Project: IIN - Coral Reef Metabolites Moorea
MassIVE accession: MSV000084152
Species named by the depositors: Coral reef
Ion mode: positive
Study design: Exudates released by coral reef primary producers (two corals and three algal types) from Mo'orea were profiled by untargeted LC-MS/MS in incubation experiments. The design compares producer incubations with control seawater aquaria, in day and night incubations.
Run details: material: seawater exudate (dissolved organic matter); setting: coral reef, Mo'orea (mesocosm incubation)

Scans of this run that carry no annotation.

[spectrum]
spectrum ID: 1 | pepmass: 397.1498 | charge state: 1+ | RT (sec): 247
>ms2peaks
MZ=157.101|INT=49
MZ=201.092|INT=41
MZ=215.107|INT=52
MZ=227.108|INT=43
MZ=229.123|INT=46
MZ=231.101|INT=42
MZ=241.123|INT=45
MZ=245.117|INT=49
MZ=269.117|INT=43
MZ=273.113|INT=53
MZ=287.128|INT=59
MZ=301.108|INT=54
MZ=315.123|INT=76
MZ=319.121|INT=42
MZ=333.134|INT=80
MZ=343.118|INT=45
MZ=351.147|INT=41
MZ=361.127|INT=85
MZ=365.131|INT=47
MZ=379.142|INT=100
MZ=380.134|INT=45
MZ=397.145|INT=94

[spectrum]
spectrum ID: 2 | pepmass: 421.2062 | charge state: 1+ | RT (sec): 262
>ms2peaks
MZ=95.049|INT=5
MZ=109.065|INT=6
MZ=119.085|INT=5
MZ=133.102|INT=5
MZ=135.081|INT=7
MZ=161.097|INT=5
MZ=177.091|INT=5
MZ=241.123|INT=6
MZ=265.123|INT=5
MZ=269.118|INT=6
MZ=311.128|INT=7
MZ=329.141|INT=5
MZ=343.122|INT=5
MZ=357.134|INT=8
MZ=375.143|INT=8
MZ=385.129|INT=6
MZ=385.170|INT=5
MZ=389.133|INT=6
MZ=389.173|INT=6
MZ=403.138|INT=12
MZ=403.192|INT=7
MZ=421.200|INT=100

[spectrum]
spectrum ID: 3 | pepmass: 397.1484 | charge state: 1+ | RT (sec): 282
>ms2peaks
MZ=109.065|INT=43
MZ=157.102|INT=49
MZ=164.071|INT=100
MZ=173.096|INT=49
MZ=196.097|INT=60
MZ=199.112|INT=49
MZ=227.107|INT=53
MZ=231.102|INT=47
MZ=245.117|INT=56
MZ=269.118|INT=52
MZ=273.112|INT=61
MZ=287.128|INT=64
MZ=301.107|INT=50
MZ=315.122|INT=73
MZ=315.159|INT=46
MZ=319.119|INT=52
MZ=333.134|INT=73
MZ=351.144|INT=51
MZ=361.129|INT=70
MZ=365.128|INT=42
MZ=379.136|INT=67
MZ=380.134|INT=44

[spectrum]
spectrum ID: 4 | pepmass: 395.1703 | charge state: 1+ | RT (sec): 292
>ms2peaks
MZ=199.111|INT=36
MZ=215.107|INT=41
MZ=227.107|INT=35
MZ=229.123|INT=38
MZ=243.101|INT=39
MZ=257.117|INT=40
MZ=271.132|INT=43
MZ=285.113|INT=34
MZ=285.149|INT=47
MZ=299.128|INT=43
MZ=303.124|INT=37
MZ=313.143|INT=61
MZ=317.140|INT=41
MZ=331.118|INT=37
MZ=331.155|INT=61
MZ=359.114|INT=36
MZ=359.150|INT=60
MZ=363.152|INT=41
MZ=377.123|INT=46
MZ=377.164|INT=72
MZ=378.160|INT=37
MZ=395.173|INT=100

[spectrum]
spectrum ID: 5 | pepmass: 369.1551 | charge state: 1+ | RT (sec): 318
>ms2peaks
MZ=95.049|INT=50
MZ=109.065|INT=53
MZ=133.101|INT=50
MZ=147.081|INT=55
MZ=161.096|INT=51
MZ=185.096|INT=53
MZ=187.112|INT=54
MZ=199.112|INT=52
MZ=203.107|INT=83
MZ=217.123|INT=59
MZ=227.107|INT=51
MZ=231.102|INT=62
MZ=241.122|INT=63
MZ=245.118|INT=100
MZ=259.133|INT=80
MZ=273.113|INT=51
MZ=287.128|INT=88
MZ=291.123|INT=66
MZ=305.139|INT=98
MZ=333.133|INT=78
MZ=334.134|INT=55
MZ=351.142|INT=99

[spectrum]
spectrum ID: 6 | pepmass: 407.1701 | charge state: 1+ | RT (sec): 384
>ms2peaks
MZ=105.070|INT=15
MZ=107.086|INT=17
MZ=109.065|INT=16
MZ=119.085|INT=15
MZ=157.102|INT=15
MZ=159.081|INT=16
MZ=171.117|INT=18
MZ=187.112|INT=21
MZ=241.122|INT=20
MZ=255.138|INT=18
MZ=269.155|INT=17
MZ=283.133|INT=19
MZ=311.127|INT=19
MZ=329.138|INT=16
MZ=343.153|INT=20
MZ=361.165|INT=18
MZ=371.145|INT=15
MZ=371.186|INT=18
MZ=375.141|INT=17
MZ=389.154|INT=28
MZ=389.206|INT=21
MZ=407.167|INT=100

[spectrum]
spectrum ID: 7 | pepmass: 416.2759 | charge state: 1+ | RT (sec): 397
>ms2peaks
MZ=95.086|INT=43
MZ=107.086|INT=44
MZ=173.097|INT=43
MZ=275.128|INT=48
MZ=285.149|INT=43
MZ=289.107|INT=45
MZ=297.217|INT=50
MZ=303.122|INT=45
MZ=315.228|INT=100
MZ=317.174|INT=44
MZ=321.133|INT=85
MZ=321.170|INT=52
MZ=331.153|INT=61
MZ=335.148|INT=62
MZ=335.185|INT=50
MZ=349.129|INT=61
MZ=349.164|INT=57
MZ=353.158|INT=47
MZ=363.181|INT=92
MZ=367.137|INT=74
MZ=381.151|INT=97
MZ=381.199|INT=61

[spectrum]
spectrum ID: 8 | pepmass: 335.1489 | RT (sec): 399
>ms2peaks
MZ=107.086|INT=24
MZ=119.085|INT=26
MZ=145.101|INT=30
MZ=157.101|INT=28
MZ=161.096|INT=21
MZ=171.117|INT=28
MZ=173.096|INT=26
MZ=183.117|INT=26
MZ=187.112|INT=25
MZ=197.133|INT=24
MZ=215.107|INT=24
MZ=215.143|INT=21
MZ=229.122|INT=28
MZ=243.138|INT=32
MZ=257.154|INT=30
MZ=271.133|INT=34
MZ=271.169|INT=35
MZ=289.143|INT=34
MZ=299.164|INT=28
MZ=317.138|INT=39
MZ=317.175|INT=47
MZ=335.147|INT=100

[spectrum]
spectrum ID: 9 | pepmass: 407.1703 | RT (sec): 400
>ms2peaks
MZ=89.060|INT=19
MZ=107.086|INT=15
MZ=109.065|INT=17
MZ=119.086|INT=17
MZ=133.101|INT=18
MZ=135.081|INT=14
MZ=145.102|INT=14
MZ=157.102|INT=18
MZ=171.117|INT=14
MZ=227.107|INT=15
MZ=241.123|INT=15
MZ=255.137|INT=17
MZ=283.133|INT=16
MZ=311.164|INT=15
MZ=325.180|INT=17
MZ=329.176|INT=15
MZ=343.157|INT=14
MZ=343.193|INT=17
MZ=371.187|INT=18
MZ=389.153|INT=26
MZ=389.204|INT=22
MZ=407.168|INT=100

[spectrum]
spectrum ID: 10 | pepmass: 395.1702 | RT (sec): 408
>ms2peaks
MZ=95.086|INT=28
MZ=107.085|INT=26
MZ=109.065|INT=27
MZ=119.086|INT=32
MZ=121.101|INT=23
MZ=145.101|INT=27
MZ=157.102|INT=30
MZ=215.107|INT=26
MZ=229.123|INT=28
MZ=271.133|INT=31
MZ=285.149|INT=25
MZ=299.128|INT=26
MZ=299.164|INT=26
MZ=317.138|INT=29
MZ=331.154|INT=31
MZ=345.170|INT=23
MZ=349.164|INT=23
MZ=359.186|INT=33
MZ=363.144|INT=28
MZ=377.155|INT=35
MZ=377.200|INT=24
MZ=395.168|INT=100

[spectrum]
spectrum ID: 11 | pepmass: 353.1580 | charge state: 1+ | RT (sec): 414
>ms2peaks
MZ=129.018|INT=13
MZ=133.101|INT=6
MZ=143.034|INT=9
MZ=144.037|INT=6
MZ=145.101|INT=6
MZ=152.045|INT=11
MZ=159.117|INT=6
MZ=185.081|INT=7
MZ=186.084|INT=9
MZ=187.112|INT=7
MZ=191.106|INT=6
MZ=201.127|INT=6
MZ=215.108|INT=7
MZ=229.122|INT=7
MZ=257.117|INT=8
MZ=275.127|INT=7
MZ=289.143|INT=8
MZ=293.137|INT=6
MZ=318.167|INT=6
MZ=335.148|INT=8
MZ=335.186|INT=9
MZ=353.157|INT=100

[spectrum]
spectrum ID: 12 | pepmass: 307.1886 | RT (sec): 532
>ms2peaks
MZ=81.070|INT=10
MZ=93.070|INT=9
MZ=95.086|INT=11
MZ=105.070|INT=10
MZ=107.086|INT=13
MZ=109.065|INT=13
MZ=109.101|INT=11
MZ=119.086|INT=14
MZ=121.101|INT=9
MZ=123.080|INT=11
MZ=133.101|INT=8
MZ=145.101|INT=11
MZ=159.117|INT=10
MZ=173.096|INT=9
MZ=187.112|INT=10
MZ=229.123|INT=10
MZ=247.170|INT=9
MZ=261.184|INT=10
MZ=271.169|INT=9
MZ=289.180|INT=19
MZ=289.216|INT=21
MZ=307.188|INT=100
